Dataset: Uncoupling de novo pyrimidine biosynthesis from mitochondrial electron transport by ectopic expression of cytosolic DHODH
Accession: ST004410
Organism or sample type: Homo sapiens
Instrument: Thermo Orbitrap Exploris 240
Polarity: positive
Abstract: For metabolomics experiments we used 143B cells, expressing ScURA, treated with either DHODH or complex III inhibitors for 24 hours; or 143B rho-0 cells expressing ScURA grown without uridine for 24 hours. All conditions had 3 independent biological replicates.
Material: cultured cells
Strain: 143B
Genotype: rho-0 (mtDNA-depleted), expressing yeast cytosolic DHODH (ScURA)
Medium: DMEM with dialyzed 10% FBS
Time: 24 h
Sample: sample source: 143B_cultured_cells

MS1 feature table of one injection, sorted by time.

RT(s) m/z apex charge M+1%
86 73.065 2.2e5 - -
86 193.122 2.2e5 - -
86 180.175 2.2e5 - -
86 131.107 1.9e5 - -
86 246.170 1.6e5 - -
86 328.197 1.4e5 - -
86 316.321 1.4e5 - -
87 228.196 7.2e5 - -
87 172.170 6.8e5 - -
87 482.324 5.2e5 - -
87 169.086 3.0e5 - -
87 286.238 1.9e5 - -
87 123.080 1.9e5 - -
87 245.201 1.7e5 - -
87 191.143 1.6e5 - -
87 286.274 1.4e5 - -
87 193.159 1.2e5 - -
88 163.133 9.5e5 - -
88 436.355 5.9e5 1 27
88 104.107 5.4e5 - -
88 228.159 5.2e5 - -
88 171.102 3.5e5 - -
88 544.339 3.2e5 - -
88 217.107 2.8e5 - -
88 224.186 2.5e5 - -
88 107.070 2.4e5 - -
88 260.186 2.2e5 - -
88 251.201 1.9e5 - -
88 225.112 1.7e5 - -
88 254.248 1.5e5 - -
88 234.149 1.4e5 - -
88 313.159 1.2e5 - -
89 388.254 6.6e5 1 19
89 186.149 4.2e5 - -
89 432.280 3.8e5 - -
89 371.327 3.6e5 - -
89 216.196 2.9e5 - -
89 169.122 2.5e5 - -
89 86.097 2.3e5 - -
89 242.175 2.0e5 - -
89 362.174 1.5e5 - -
89 336.202 1.4e5 - -
89 194.154 1.1e5 - -
90 343.296 1.1e6 1 27
90 171.149 8.5e5 - -
90 179.128 5.1e5 - -
90 272.258 4.3e5 - -
90 184.170 3.2e5 - -
90 257.222 3.1e5 - -
90 468.309 3.0e5 - -
90 153.091 2.8e5 - -
90 196.170 2.3e5 - -
90 362.254 2.3e5 - -
90 117.091 2.3e5 - -
90 179.107 2.2e5 - -
90 207.138 2.0e5 - -
90 241.143 1.9e5 - -
90 290.160 1.8e5 - -
90 215.128 1.8e5 - -
90 209.117 1.7e5 - -
90 161.096 1.7e5 - -
90 123.117 1.7e5 - -
90 177.127 1.6e5 - -
90 518.322 1.6e5 - -
90 253.144 1.4e5 - -
91 180.102 7.9e5 - -
91 193.144 6.4e5 - -
91 347.254 6.2e5 - -
91 402.249 4.4e5 - -
91 181.122 3.1e5 - -
91 197.117 3.0e5 - -
91 243.207 2.8e5 - -
91 240.159 2.4e5 - -
91 173.117 2.3e5 - -
91 265.155 2.3e5 - -
91 327.201 2.2e5 - -
91 219.174 1.8e5 - -
91 196.118 1.7e5 - -
91 97.065 1.7e5 - -
91 136.112 1.6e5 - -
91 179.091 1.5e5 - -
91 195.102 1.5e5 - -
91 168.138 1.5e5 - -
91 178.159 1.4e5 - -
91 287.197 1.4e5 - -
91 107.086 1.2e5 - -
92 165.112 1.0e6 - -
92 183.102 8.8e5 - -
92 167.107 7.6e5 - -
92 156.138 6.4e5 - -
92 174.149 6.2e5 - -
92 155.107 5.9e5 - -
92 146.118 5.5e5 - -
92 185.128 4.9e5 - -
92 109.101 2.9e5 - -
92 164.074 2.3e5 - -
92 330.228 2.3e5 - -
92 165.091 2.3e5 - -
92 288.290 1.9e5 - -
92 210.149 1.8e5 - -
92 199.133 1.7e5 - -
92 141.091 1.6e5 - -
92 238.144 1.3e5 - -
92 164.071 1.1e5 - -
93 216.159 1.0e6 - -
93 204.123 1.0e6 - -
93 311.185 9.8e5 - -
93 237.123 9.4e5 1 12
93 203.139 9.4e5 - -
93 306.181 8.7e5 - -
93 217.155 6.7e5 - -
93 233.150 6.6e5 - -
93 238.107 6.5e5 - -
93 184.133 6.3e5 - -
93 228.123 5.6e5 - -
93 202.144 3.8e5 - -
93 350.269 3.8e5 - -
93 253.155 3.2e5 - -
93 244.154 3.2e5 - -
93 218.139 3.1e5 - -
93 226.144 3.1e5 - -
93 222.112 3.1e5 - -
93 225.123 3.0e5 - -
93 185.117 3.0e5 - -
93 212.128 2.8e5 - -
93 122.096 2.6e5 - -
93 158.118 2.6e5 - -
93 132.102 2.5e5 - -
93 199.096 2.5e5 - -
93 260.149 2.4e5 - -
93 200.128 2.3e5 - -
93 230.139 2.3e5 - -
93 560.442 2.2e5 - -
93 242.139 2.2e5 - -
93 227.128 2.1e5 - -
93 246.134 2.1e5 - -
93 216.123 2.0e5 - -
93 208.133 2.0e5 - -
93 89.060 2.0e5 - -
93 181.086 2.0e5 - -
93 214.144 1.9e5 - -
93 192.102 1.9e5 - -
93 221.096 1.8e5 - -
93 121.101 1.8e5 - -
93 210.113 1.8e5 - -
93 180.138 1.7e5 - -
93 234.134 1.7e5 - -
93 201.112 1.6e5 - -
93 133.086 1.6e5 - -
93 224.128 1.4e5 - -
93 139.112 1.3e5 - -
93 142.123 1.3e5 - -
93 182.118 1.3e5 - -
93 202.086 1.3e5 - -
93 193.134 1.2e5 - -
94 354.145 1.1e6 - -
94 194.118 8.8e5 - -
94 186.112 7.3e5 - -
94 215.139 5.5e5 - -
94 174.112 3.9e5 - -
94 189.123 3.8e5 - -
94 196.097 3.4e5 - -
94 601.335 3.3e5 - -
94 219.134 2.6e5 - -
94 257.150 1.7e5 - -
94 152.107 1.6e5 - -
94 187.096 1.5e5 - -
94 116.071 1.4e5 - -
94 244.118 1.3e5 - -
95 219.113 1.8e5 - -
95 178.123 1.4e5 - -
95 353.117 1.1e5 - -
96 86.060 4.1e5 - -
96 142.086 3.6e5 - -
96 156.981 2.7e5 - -
96 225.160 2.2e5 - -
96 163.123 2.0e5 - -
96 168.123 1.9e5 - -
96 311.197 1.8e5 - -
96 494.348 1.7e5 - -
96 210.079 1.7e5 - -
96 72.081 1.3e5 - -
96 146.096 1.3e5 - -
96 100.039 1.3e5 - -
97 151.096 8.6e5 1 8
97 369.352 7.8e5 1 30
97 216.066 3.4e5 - -
97 307.186 3.3e5 - -
97 160.097 3.0e5 - -
97 269.099 2.1e5 - -
97 315.159 1.6e5 - -
97 413.266 1.5e5 - -
97 138.091 1.3e5 - -
97 298.165 1.2e5 - -
97 210.197 8.9e4 - -
97 299.258 8.4e4 - -
97 154.086 8.3e4 - -
97 740.557 7.7e4 - -
97 830.568 7.6e4 - -
97 380.164 6.5e4 - -
